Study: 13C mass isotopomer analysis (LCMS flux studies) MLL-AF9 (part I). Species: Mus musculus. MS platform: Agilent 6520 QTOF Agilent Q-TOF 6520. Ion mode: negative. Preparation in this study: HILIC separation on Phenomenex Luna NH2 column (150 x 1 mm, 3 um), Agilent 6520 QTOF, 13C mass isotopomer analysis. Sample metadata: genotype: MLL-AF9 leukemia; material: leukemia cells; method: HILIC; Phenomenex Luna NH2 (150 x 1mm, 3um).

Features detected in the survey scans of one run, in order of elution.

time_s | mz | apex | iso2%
713 | 364.888 | 2.6e3 | -
713 | 218.078 | 2.4e3 | -
714 | 259.104 | 1.9e3 | -
714 | 369.240 | 1.5e3 | -
715 | 288.908 | 4.9e3 | -
715 | 234.922 | 4.3e3 | -
715 | 218.075 | 2.4e3 | -
715 | 377.001 | 1.8e3 | -
715 | 337.898 | 1.6e3 | -
716 | 299.022 | 5.6e3 | -
716 | 136.935 | 2.8e3 | -
716 | 245.085 | 1.8e3 | -
716 | 219.063 | 1.3e3 | -
717 | 210.931 | 5.5e3 | -
717 | 327.032 | 2.6e3 | -
718 | 196.902 | 2.4e3 | -
719 | 292.890 | 3.2e3 | 24
719 | 214.913 | 2.7e3 | -
719 | 209.933 | 1.6e3 | -
719 | 366.886 | 1.3e3 | -
720 | 198.953 | 2.8e3 | -
720 | 310.900 | 2.7e3 | -
720 | 287.910 | 1.8e3 | -
720 | 194.954 | 1.4e3 | -
720 | 211.082 | 1.3e3 | -
721 | 248.043 | 1.5e3 | -
721 | 391.287 | 1.4e3 | -
722 | 769.535 | 1.9e3 | -
722 | 241.091 | 1.5e3 | -
725 | 760.509 | 2.6e3 | -
726 | 722.511 | 4.4e3 | -
726 | 795.549 | 3.2e3 | -
726 | 669.457 | 2.8e3 | 18
728 | 786.528 | 2.9e3 | -
729 | 796.543 | 3.0e3 | -
729 | 411.127 | 1.3e3 | -
730 | 465.157 | 2.2e3 | -
730 | 422.151 | 1.5e3 | -
731 | 655.441 | 1.6e3 | -
731 | 209.074 | 1.2e3 | -
732 | 328.060 | 2.8e3 | -
735 | 501.098 | 1.4e3 | -
736 | 507.205 | 2.6e3 | -
736 | 337.896 | 1.7e3 | -
736 | 761.519 | 1.4e3 | -
738 | 770.532 | 2.0e3 | -
738 | 515.151 | 1.5e3 | -
739 | 465.147 | 2.1e3 | -
739 | 329.920 | 2.0e3 | -
739 | 641.426 | 1.5e3 | -
739 | 797.545 | 1.4e3 | -
739 | 372.133 | 1.4e3 | -
741 | 787.531 | 1.5e3 | -
742 | 332.915 | 3.6e3 | -
742 | 327.031 | 2.6e3 | -
742 | 452.166 | 2.5e3 | -
742 | 162.838 | 1.9e3 | -
742 | 330.080 | 1.7e3 | -
743 | 345.089 | 3.5e3 | -
743 | 317.097 | 1.4e3 | -
743 | 338.895 | 1.4e3 | -
744 | 739.512 | 2.5e3 | -
744 | 173.956 | 1.6e3 | -
744 | 627.411 | 1.4e3 | -
744 | 288.067 | 1.3e3 | -
744 | 163.838 | 1.3e3 | -
745 | 331.918 | 2.5e3 | -
745 | 327.035 | 2.3e3 | -
745 | 335.901 | 1.8e3 | -
745 | 486.248 | 1.5e3 | -
747 | 311.910 | 2.6e3 | -
747 | 261.055 | 1.8e3 | -
747 | 174.955 | 1.5e3 | -
748 | 249.035 | 5.0e3 | -
748 | 274.140 | 3.8e3 | -
748 | 195.043 | 1.8e3 | -
748 | 282.065 | 1.4e3 | -
748 | 501.102 | 1.3e3 | -
750 | 768.532 | 3.9e3 | -
750 | 327.032 | 2.7e3 | -
750 | 329.091 | 1.8e3 | -
750 | 613.393 | 1.8e3 | -
750 | 310.901 | 1.5e3 | -
751 | 174.105 | 2.7e3 | -
751 | 288.061 | 2.3e3 | -
751 | 515.279 | 1.7e3 | -
752 | 111.019 | 5.9e3 | -
752 | 285.092 | 1.3e3 | -
753 | 470.254 | 2.1e3 | -
753 | 306.076 | 1.8e3 | -
753 | 356.993 | 1.7e3 | -
753 | 261.053 | 1.4e3 | -
754 | 209.079 | 2.9e3 | -
754 | 289.068 | 1.3e3 | -
754 | 423.092 | 1.3e3 | -
755 | 194.037 | 2.7e3 | -
755 | 317.093 | 1.5e3 | -
755 | 211.075 | 1.4e3 | -
757 | 501.259 | 1.4e3 | -
757 | 133.011 | 1.3e3 | -
758 | 113.024 | 2.0e3 | -
759 | 274.050 | 2.7e3 | -
759 | 347.090 | 1.6e3 | -
759 | 599.377 | 1.5e3 | -
759 | 472.245 | 1.4e3 | -
759 | 131.035 | 1.4e3 | -
759 | 415.176 | 1.3e3 | -
760 | 259.920 | 4.4e3 | -
760 | 276.931 | 3.5e3 | -
760 | 529.171 | 1.5e3 | -
761 | 260.918 | 3.4e3 | -
761 | 292.890 | 2.3e3 | -
761 | 329.093 | 2.1e3 | -
761 | 501.098 | 1.7e3 | -
761 | 513.291 | 1.3e3 | -
761 | 285.098 | 1.3e3 | -
762 | 161.841 | 3.1e3 | -
762 | 327.028 | 2.5e3 | -
762 | 585.361 | 1.7e3 | -
762 | 276.047 | 1.4e3 | -
762 | 380.905 | 1.3e3 | -
762 | 529.280 | 1.3e3 | -
763 | 329.922 | 2.1e3 | -
764 | 311.909 | 2.5e3 | -
766 | 148.862 | 2.7e3 | -
766 | 571.344 | 1.3e3 | -
768 | 69.009 | 2.6e3 | -
769 | 96.020 | 5.0e3 | -
769 | 335.051 | 3.5e3 | -
771 | 945.475 | 3.2e3 | -
772 | 192.957 | 3.9e3 | -
772 | 218.005 | 1.3e3 | -
773 | 214.915 | 1.9e3 | -
774 | 194.953 | 1.7e3 | -
775 | 954.375 | 1.7e3 | -
775 | 128.897 | 1.4e3 | -
776 | 210.932 | 4.9e3 | -
776 | 159.844 | 3.6e3 | -
776 | 195.034 | 1.5e3 | -
776 | 640.279 | 1.4e3 | -
777 | 198.952 | 1.9e3 | -
777 | 557.328 | 1.6e3 | -
777 | 347.089 | 1.5e3 | -
777 | 389.119 | 1.4e3 | -
778 | 345.086 | 3.2e3 | -
778 | 326.034 | 1.6e3 | -
778 | 316.062 | 1.3e3 | -
779 | 134.893 | 1.9e3 | -
779 | 271.156 | 1.3e3 | -
780 | 1049.089 | 1.6e3 | -
782 | 211.969 | 1.9e3 | -
782 | 154.012 | 1.7e3 | -
782 | 458.034 | 1.5e3 | -
782 | 891.608 | 1.5e3 | -
782 | 875.611 | 1.3e3 | -
783 | 71.014 | 5.7e3 | -
783 | 436.051 | 4.2e3 | -
783 | 309.030 | 1.9e3 | -
783 | 340.987 | 1.8e3 | -
783 | 229.996 | 1.6e3 | -
784 | 618.233 | 4.4e3 | -
784 | 677.765 | 1.3e3 | -
786 | 672.220 | 2.2e3 | -
786 | 637.237 | 1.3e3 | -
786 | 259.129 | 1.3e3 | -
787 | 317.033 | 5.9e3 | -
790 | 337.060 | 3.9e3 | -
790 | 516.047 | 1.7e3 | -
791 | 221.966 | 5.7e3 | -
792 | 244.012 | 2.1e3 | -
792 | 225.984 | 1.9e3 | -
792 | 187.999 | 1.6e3 | -
792 | 889.622 | 1.4e3 | -
793 | 619.235 | 1.4e3 | -
793 | 195.811 | 1.3e3 | -
794 | 162.837 | 1.7e3 | -
794 | 661.276 | 1.3e3 | -
795 | 488.961 | 1.8e3 | -
795 | 390.131 | 1.7e3 | -
797 | 636.235 | 3.7e3 | -
797 | 173.008 | 1.6e3 | -
797 | 209.077 | 1.3e3 | -
798 | 559.471 | 2.6e3 | -
798 | 576.494 | 2.3e3 | -
798 | 575.499 | 2.2e3 | -
798 | 557.456 | 2.1e3 | -
798 | 119.035 | 1.9e3 | -
798 | 423.092 | 1.7e3 | -
798 | 438.963 | 1.6e3 | -
799 | 521.108 | 4.8e3 | -
799 | 637.218 | 1.7e3 | -
799 | 288.064 | 1.6e3 | -
799 | 579.077 | 1.4e3 | -
800 | 465.139 | 1.9e3 | -
800 | 126.904 | 1.9e3 | -
800 | 173.959 | 1.6e3 | -
800 | 128.901 | 1.5e3 | -
800 | 923.503 | 1.5e3 | -
800 | 261.057 | 1.3e3 | -
801 | 367.242 | 2.0e3 | -
801 | 167.020 | 1.7e3 | -
802 | 520.111 | 3.4e3 | -
802 | 288.907 | 2.6e3 | -
802 | 214.911 | 1.9e3 | -
802 | 195.033 | 1.9e3 | -
803 | 574.495 | 6.1e3 | -
803 | 249.032 | 4.7e3 | -
803 | 347.093 | 1.7e3 | -
803 | 522.112 | 1.6e3 | -
803 | 276.049 | 1.6e3 | -
804 | 924.472 | 4.4e3 | -
805 | 329.092 | 2.0e3 | -
805 | 261.054 | 1.4e3 | -
805 | 317.095 | 1.4e3 | -
805 | 389.121 | 1.3e3 | -
806 | 576.030 | 2.0e3 | -
806 | 330.080 | 1.6e3 | -
806 | 662.101 | 1.4e3 | -
807 | 248.041 | 1.4e3 | -
807 | 472.242 | 1.4e3 | -
808 | 487.099 | 4.6e3 | -
808 | 428.024 | 4.0e3 | -
808 | 274.050 | 2.6e3 | -
808 | 925.482 | 2.4e3 | -
808 | 174.989 | 1.9e3 | -
809 | 545.058 | 4.4e3 | -
809 | 547.099 | 2.6e3 | -
809 | 596.999 | 2.4e3 | 57
809 | 304.060 | 1.3e3 | -
810 | 331.102 | 3.0e3 | -
810 | 260.021 | 2.6e3 | -
810 | 306.072 | 2.4e3 | -
810 | 465.148 | 1.6e3 | -
810 | 285.098 | 1.4e3 | -
811 | 1051.527 | 1.4e3 | -
811 | 270.937 | 1.4e3 | -
812 | 271.102 | 2.0e3 | -
814 | 134.894 | 2.6e3 | -
814 | 271.155 | 1.3e3 | -
819 | 529.292 | 1.6e3 | -
819 | 517.271 | 1.3e3 | -
819 | 339.032 | 1.3e3 | -
819 | 680.249 | 1.3e3 | -
820 | 157.120 | 2.0e3 | -
820 | 356.994 | 1.5e3 | -
821 | 679.239 | 2.2e3 | -
821 | 317.098 | 1.3e3 | -
823 | 198.953 | 2.1e3 | -
824 | 513.288 | 1.3e3 | -
825 | 465.148 | 1.8e3 | -
826 | 174.954 | 2.8e3 | -
826 | 329.922 | 2.2e3 | -
826 | 163.838 | 1.6e3 | -
827 | 529.284 | 1.7e3 | -
827 | 522.114 | 1.5e3 | -
827 | 347.090 | 1.4e3 | -
829 | 332.915 | 4.4e3 | -
829 | 161.841 | 3.5e3 | -
829 | 288.909 | 3.4e3 | -
829 | 274.138 | 1.3e3 | -
830 | 314.906 | 4.5e3 | -
830 | 694.892 | 1.8e3 | -
830 | 444.236 | 1.4e3 | -
831 | 209.933 | 2.2e3 | -
831 | 196.903 | 2.0e3 | -
832 | 234.921 | 4.3e3 | -
832 | 378.133 | 1.3e3 | -
833 | 253.047 | 1.7e3 | -
833 | 440.871 | 1.3e3 | -
835 | 253.043 | 1.4e3 | -
836 | 903.463 | 4.1e3 | -
836 | 873.441 | 1.4e3 | -
837 | 173.956 | 2.5e3 | -
838 | 338.896 | 1.9e3 | -
838 | 575.498 | 1.4e3 | -
838 | 130.889 | 1.4e3 | -
838 | 956.976 | 1.3e3 | -
839 | 903.965 | 4.1e3 | -
839 | 148.863 | 2.9e3 | -
840 | 233.923 | 3.5e3 | -
840 | 292.890 | 2.0e3 | -
840 | 128.896 | 1.9e3 | -
840 | 310.900 | 1.5e3 | -
840 | 458.222 | 1.3e3 | -
841 | 159.844 | 3.7e3 | -
841 | 136.936 | 3.2e3 | -
841 | 337.898 | 2.6e3 | -
841 | 209.933 | 1.9e3 | -
842 | 314.904 | 4.7e3 | -
842 | 276.931 | 4.2e3 | -
842 | 174.990 | 2.1e3 | -
843 | 260.918 | 3.7e3 | -
843 | 343.089 | 1.7e3 | -
843 | 275.932 | 1.2e3 | -
844 | 670.222 | 2.6e3 | -
844 | 311.910 | 2.5e3 | -
844 | 214.913 | 2.5e3 | -
844 | 429.055 | 1.8e3 | -
844 | 287.910 | 1.3e3 | -
845 | 259.919 | 4.9e3 | -
845 | 335.901 | 2.6e3 | -
845 | 313.906 | 2.6e3 | -
845 | 380.904 | 1.5e3 | -
846 | 288.909 | 3.7e3 | -
847 | 270.937 | 2.3e3 | -
847 | 904.968 | 1.5e3 | -
847 | 569.270 | 1.3e3 | -
849 | 405.155 | 3.0e3 | -
849 | 177.023 | 1.5e3 | -
850 | 515.279 | 1.8e3 | -
850 | 162.838 | 1.7e3 | -
850 | 380.907 | 1.6e3 | -
850 | 389.118 | 1.4e3 | -
850 | 911.460 | 1.4e3 | -
850 | 652.212 | 1.3e3 | -
851 | 501.262 | 1.8e3 | -
851 | 517.267 | 1.4e3 | -
852 | 465.145 | 1.9e3 | -
852 | 423.097 | 1.3e3 | -
852 | 390.127 | 1.3e3 | -
853 | 271.102 | 3.7e3 | -
853 | 487.280 | 2.9e3 | -
853 | 518.976 | 2.3e3 | -
853 | 119.033 | 1.9e3 | -
853 | 522.111 | 1.5e3 | -
854 | 317.094 | 1.5e3 | -
854 | 845.901 | 1.5e3 | -
854 | 628.123 | 1.4e3 | -
855 | 637.225 | 1.6e3 | -
855 | 389.125 | 1.6e3 | -
855 | 444.230 | 1.4e3 | -
855 | 360.141 | 1.3e3 | -
856 | 345.089 | 3.7e3 | -
856 | 274.051 | 2.9e3 | -
856 | 1040.793 | 1.7e3 | -
856 | 347.093 | 1.7e3 | -
856 | 621.331 | 1.3e3 | -
857 | 171.077 | 4.0e3 | -
857 | 195.032 | 2.6e3 | -
857 | 271.155 | 1.8e3 | -
857 | 489.271 | 1.8e3 | -
857 | 390.131 | 1.5e3 | -
857 | 1040.782 | 1.5e3 | -
857 | 595.316 | 1.3e3 | -
858 | 239.033 | 4.8e3 | -
858 | 388.131 | 2.5e3 | -
858 | 250.060 | 2.2e3 | -
858 | 288.071 | 1.5e3 | -
859 | 78.959 | 3.9e3 | -
859 | 260.088 | 3.4e3 | -
859 | 171.007 | 3.3e3 | -
859 | 173.007 | 1.7e3 | -
859 | 246.022 | 1.5e3 | -
859 | 251.053 | 1.4e3 | -
860 | 272.056 | 4.1e3 | -
860 | 122.985 | 1.8e3 | -
860 | 250.057 | 1.6e3 | -
860 | 304.063 | 1.3e3 | -
861 | 431.180 | 1.4e3 | -
861 | 682.373 | 1.3e3 | -
861 | 316.062 | 1.3e3 | -
862 | 981.027 | 1.7e3 | -
863 | 662.309 | 1.9e3 | -
863 | 529.285 | 1.7e3 | -
863 | 513.294 | 1.6e3 | -
863 | 423.093 | 1.4e3 | -
863 | 415.176 | 1.3e3 | -
864 | 469.291 | 3.6e3 | -
864 | 371.243 | 2.2e3 | -
864 | 470.267 | 2.2e3 | -
864 | 503.270 | 2.1e3 | -
864 | 399.051 | 2.0e3 | -
864 | 780.412 | 1.6e3 | -
864 | 389.119 | 1.6e3 | -
864 | 472.248 | 1.5e3 | -
864 | 331.921 | 1.3e3 | -
865 | 630.297 | 5.3e3 | -
866 | 435.251 | 3.9e3 | -
866 | 715.339 | 2.4e3 | -
866 | 433.231 | 2.3e3 | -
866 | 271.159 | 1.8e3 | -
866 | 762.847 | 1.6e3 | -
866 | 357.226 | 1.5e3 | -
866 | 439.276 | 1.4e3 | -
866 | 444.235 | 1.4e3 | -
866 | 167.996 | 1.2e3 | -
867 | 727.277 | 5.2e3 | -
867 | 930.409 | 3.1e3 | -
867 | 343.211 | 3.0e3 | -
867 | 320.090 | 2.1e3 | -
867 | 545.277 | 1.7e3 | -
867 | 568.327 | 1.3e3 | -
868 | 776.382 | 3.8e3 | 23
868 | 685.351 | 3.4e3 | 26
868 | 623.253 | 3.1e3 | -
868 | 728.290 | 2.4e3 | -
868 | 819.344 | 2.3e3 | -
868 | 805.982 | 2.1e3 | -
868 | 707.325 | 1.8e3 | -
868 | 677.327 | 1.6e3 | -
